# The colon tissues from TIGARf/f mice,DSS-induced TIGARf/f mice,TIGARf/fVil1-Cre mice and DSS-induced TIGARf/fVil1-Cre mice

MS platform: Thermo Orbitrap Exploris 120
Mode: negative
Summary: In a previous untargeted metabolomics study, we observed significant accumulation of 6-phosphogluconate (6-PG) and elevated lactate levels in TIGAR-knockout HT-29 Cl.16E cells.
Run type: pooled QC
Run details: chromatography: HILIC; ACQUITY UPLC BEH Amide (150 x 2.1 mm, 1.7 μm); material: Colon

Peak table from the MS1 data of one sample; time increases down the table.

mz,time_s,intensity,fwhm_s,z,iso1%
314.873,755,2.9e5,49,-,-
278.943,755,2.3e5,47,-,-
336.935,755,1.2e5,19,-,-
194.940,755,1.1e5,57,-,-
203.087,756,3.3e5,9,-,-
178.984,757,3.6e5,46,-,-
145.027,757,1.9e5,2,-,-
85.004,758,8.3e5,6,-,-
73.030,758,6.3e5,16,-,-
146.926,759,2.2e5,46,-,-
436.362,759,1.3e5,46,-,-
95.980,759,1.0e5,40,-,-
85.004,761,8.6e5,4,-,-
73.029,761,8.1e5,3,-,-
145.027,761,2.2e5,4,-,-
121.016,761,1.2e5,4,-,-
118.016,761,1.0e5,3,-,-
332.884,762,1.9e5,49,-,-
197.093,762,1.1e5,46,-,-
471.335,763,1.1e5,24,-,-
85.004,764,7.7e5,2,-,-
435.359,764,4.1e5,47,-,-
379.296,764,2.6e5,47,-,-
516.810,764,1.1e5,51,-,-
455.081,766,1.3e5,50,-,-
93.021,768,8.0e5,3,-,-
96.020,768,2.7e5,3,-,-
145.027,768,2.2e5,3,-,-
160.038,768,2.1e5,3,-,-
146.035,768,1.4e5,2,-,-
144.032,768,1.3e5,2,-,-
161.022,768,1.1e5,4,-,-
135.042,768,2.1e5,3,-,-
80.002,768,1.2e5,4,-,-
133.027,768,1.1e5,2,-,-
76.970,769,4.7e5,7,-,-
85.004,771,8.8e5,6,-,-
117.929,771,4.6e5,26,-,-
87.045,774,1.1e5,44,-,-
120.020,774,1.0e5,51,-,-
